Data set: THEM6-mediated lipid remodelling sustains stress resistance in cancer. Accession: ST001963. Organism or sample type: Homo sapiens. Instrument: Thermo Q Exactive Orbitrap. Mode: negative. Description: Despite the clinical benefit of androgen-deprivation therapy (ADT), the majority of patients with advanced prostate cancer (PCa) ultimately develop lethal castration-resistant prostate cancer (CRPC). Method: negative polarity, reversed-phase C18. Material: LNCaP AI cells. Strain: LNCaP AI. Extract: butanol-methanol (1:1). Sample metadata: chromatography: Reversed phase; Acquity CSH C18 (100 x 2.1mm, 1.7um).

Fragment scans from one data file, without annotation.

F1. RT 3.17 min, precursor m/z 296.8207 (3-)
78.959  9%
176.936  19%
178.885  4%
196.896  3%
216.854  6%
278.810  100%
279.810  5%
296.821  19%

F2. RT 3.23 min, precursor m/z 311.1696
183.012  1%
311.169  100%

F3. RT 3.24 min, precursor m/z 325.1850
167.983  1%
197.919  1%
198.781  1%
325.184  100%

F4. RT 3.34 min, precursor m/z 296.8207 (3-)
78.959  10%
158.925  3%
176.936  21%
178.884  2%
196.895  3%
216.854  6%
278.810  100%
279.810  4%
296.821  17%

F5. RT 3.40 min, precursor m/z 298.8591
65.429  10%
66.382  10%
113.213  9%
113.509  10%
164.743  12%
280.810  100%

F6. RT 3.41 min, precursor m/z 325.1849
52.031  1%
81.886  1%
161.103  1%
183.013  2%
254.736  1%
282.193  1%
325.185  100%

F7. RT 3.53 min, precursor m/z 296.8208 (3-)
78.959  10%
91.324  3%
176.936  21%
196.895  4%
216.854  5%
278.810  100%
279.811  6%
296.820  20%

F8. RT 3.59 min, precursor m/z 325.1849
197.874  1%
226.754  1%
306.817  1%
325.184  100%

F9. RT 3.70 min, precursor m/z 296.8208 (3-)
78.959  11%
176.936  25%
196.895  4%
216.853  6%
278.810  100%
279.809  6%
296.821  19%

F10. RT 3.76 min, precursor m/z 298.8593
78.959  13%
135.093  11%
183.093  11%
280.809  100%

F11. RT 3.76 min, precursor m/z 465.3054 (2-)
70.826  4%
91.317  9%
96.960  9%
125.079  5%
133.376  4%
147.387  4%
149.858  4%
227.180  5%
228.131  5%
342.127  4%
389.103  5%
446.454  5%
465.304  100%
566.269  5%
777.835  5%
908.306  6%

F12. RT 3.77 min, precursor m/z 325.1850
55.954  1%
88.900  1%
117.929  1%
151.092  1%
182.109  1%
306.817  2%
325.185  100%

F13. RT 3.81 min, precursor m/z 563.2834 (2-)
96.960  4%
465.305  100%
466.309  8%

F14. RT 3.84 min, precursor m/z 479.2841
96.960  100%
479.283  20%

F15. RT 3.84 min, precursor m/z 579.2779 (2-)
96.960  7%
481.300  100%
482.302  6%

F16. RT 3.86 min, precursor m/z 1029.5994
465.305  100%

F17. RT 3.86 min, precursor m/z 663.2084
96.970  2%
178.885  22%
196.895  100%
197.895  6%
467.308  3%

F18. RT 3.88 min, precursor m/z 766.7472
96.970  30%
99.113  28%
115.966  26%
128.947  23%
146.994  25%
194.948  35%
236.190  23%
436.793  95%
472.813  100%
484.826  25%
492.394  28%
522.853  27%
594.777  39%

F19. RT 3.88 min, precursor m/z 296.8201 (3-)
78.959  11%
176.936  39%
196.895  5%
216.854  2%
278.810  100%
278.881  4%
279.809  5%
296.820  19%

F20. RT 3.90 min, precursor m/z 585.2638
96.960  8%
107.856  3%
229.739  3%
233.162  4%
268.240  4%
276.865  3%
465.305  100%
466.308  6%
585.263  5%

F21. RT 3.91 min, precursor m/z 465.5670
96.960  100%

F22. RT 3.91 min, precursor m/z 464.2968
79.957  2%
96.960  100%

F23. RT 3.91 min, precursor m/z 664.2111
96.970  7%
132.905  3%
178.885  20%
179.884  7%
194.946  4%
196.895  100%
197.895  46%
247.842  4%
358.085  4%
582.537  4%

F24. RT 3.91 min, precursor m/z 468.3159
96.960  32%
98.956  100%
98.964  16%
114.102  3%
334.804  12%
352.814  18%
352.947  3%
394.317  3%

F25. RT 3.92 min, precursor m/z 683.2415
50.947  4%
53.024  4%
96.969  10%
98.030  5%
217.001  6%
465.303  100%
485.131  6%
585.264  33%

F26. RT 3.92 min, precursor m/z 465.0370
96.960  100%

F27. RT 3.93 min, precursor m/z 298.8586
78.959  18%
140.050  19%
280.810  100%

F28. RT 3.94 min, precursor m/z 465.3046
96.960  31%
465.305  100%

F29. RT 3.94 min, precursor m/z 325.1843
183.012  2%
184.014  1%
186.979  1%
325.184  100%

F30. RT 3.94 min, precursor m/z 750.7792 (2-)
105.145  5%
146.532  5%
171.367  7%
185.689  6%
194.946  11%
201.789  6%
203.411  5%
232.784  6%
314.094  6%
420.825  55%
438.836  32%
456.846  100%
1411.747  7%

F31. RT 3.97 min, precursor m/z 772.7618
65.991  40%
94.090  42%
96.969  54%
164.066  42%
196.118  44%
387.993  47%
442.805  100%
476.971  54%
557.442  49%
584.013  48%
745.701  55%

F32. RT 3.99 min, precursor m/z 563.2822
96.960  9%
465.305  100%
466.308  8%

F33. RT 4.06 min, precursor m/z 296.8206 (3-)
78.959  12%
158.926  2%
176.936  29%
196.895  3%
216.853  7%
278.810  100%
279.810  4%
296.820  19%

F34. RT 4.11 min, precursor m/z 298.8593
78.959  21%
87.941  12%
128.945  14%
182.122  15%
196.896  13%
255.723  16%
280.809  100%
292.277  15%

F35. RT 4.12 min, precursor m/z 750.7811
96.970  65%
174.107  16%
331.079  17%
420.825  35%
438.835  72%
456.787  18%
456.846  100%
555.311  16%
609.017  18%
653.888  19%
709.704  18%

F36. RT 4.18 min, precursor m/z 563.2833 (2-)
91.324  5%
96.960  6%
96.970  6%
465.305  100%
466.310  8%

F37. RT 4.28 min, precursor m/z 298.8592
55.001  14%
78.959  17%
159.010  20%
280.809  100%

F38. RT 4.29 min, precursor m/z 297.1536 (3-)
78.959  15%
91.324  2%
158.926  2%
176.936  38%
196.895  5%
216.854  6%
278.810  100%
278.886  2%
279.810  23%
297.153  63%

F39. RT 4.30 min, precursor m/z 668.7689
83.027  20%
96.970  31%
104.018  15%
401.194  22%
418.785  25%
433.448  19%
436.791  100%
454.806  29%
612.041  18%
655.900  18%

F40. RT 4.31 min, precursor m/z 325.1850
83.031  1%
96.859  1%
136.151  1%
183.012  2%
219.036  1%
306.819  2%
325.185  100%

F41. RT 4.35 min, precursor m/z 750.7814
96.969  20%
107.017  11%
166.811  11%
173.794  11%
194.946  19%
299.091  12%
318.875  17%
420.826  26%
438.835  27%
456.846  100%
513.193  13%
527.453  12%

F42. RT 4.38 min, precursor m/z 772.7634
66.095  25%
77.592  22%
98.546  26%
218.548  32%
394.511  30%
442.805  41%
460.813  100%

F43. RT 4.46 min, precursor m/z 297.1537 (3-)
78.959  11%
91.317  3%
158.925  3%
176.936  50%
183.013  2%
196.895  3%
216.853  6%
278.810  100%
278.882  3%
279.809  20%
297.153  72%

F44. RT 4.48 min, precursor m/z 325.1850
81.046  1%
146.959  1%
183.012  2%
325.184  100%

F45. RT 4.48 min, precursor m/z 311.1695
183.013  1%
311.169  100%

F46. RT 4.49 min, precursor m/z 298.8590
189.172  29%
215.969  29%
280.808  100%

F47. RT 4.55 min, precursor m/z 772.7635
96.969  62%
176.937  50%
353.152  45%
442.806  100%
460.819  88%
478.829  81%
492.934  48%

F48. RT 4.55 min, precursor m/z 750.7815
60.952  13%
96.970  26%
216.930  23%
318.876  15%
409.877  12%
420.823  56%
438.835  23%
456.847  100%
563.876  14%

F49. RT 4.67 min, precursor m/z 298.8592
277.905  66%
280.809  100%

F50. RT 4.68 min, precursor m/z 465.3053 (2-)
67.164  4%
96.960  11%
115.189  6%
115.429  4%
163.399  4%
163.767  5%
175.112  4%
176.764  4%
465.305  100%
656.360  7%
699.222  5%

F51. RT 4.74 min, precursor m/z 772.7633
96.969  20%
140.168  21%
386.048  21%
442.806  100%
460.815  27%
478.828  38%
546.954  24%
560.648  21%

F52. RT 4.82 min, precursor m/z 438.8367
59.815  20%
79.088  23%
87.559  22%
96.406  26%
96.969  100%
201.424  32%
300.867  47%

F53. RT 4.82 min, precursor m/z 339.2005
130.955  3%
165.033  3%
255.769  3%
339.200  100%

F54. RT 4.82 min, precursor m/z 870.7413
96.970  100%
194.947  74%
586.976  97%
778.882  82%

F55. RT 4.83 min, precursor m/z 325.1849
96.052  1%
260.885  1%
273.627  1%
325.185  100%

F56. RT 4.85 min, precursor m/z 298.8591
66.904  84%
84.904  100%
251.266  95%

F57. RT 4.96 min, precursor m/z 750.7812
78.959  13%
96.970  28%
176.936  14%
194.947  48%
216.929  17%
233.779  13%
420.824  71%
438.836  51%
454.046  12%
456.846  100%
551.461  14%
678.810  13%

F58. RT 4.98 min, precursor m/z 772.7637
96.970  29%
129.064  22%
442.809  100%
460.817  47%
478.833  81%

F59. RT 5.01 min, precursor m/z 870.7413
96.970  100%
102.080  57%
176.937  68%
460.820  92%
478.827  100%
790.781  79%

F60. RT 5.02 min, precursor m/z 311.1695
183.012  2%
311.169  100%
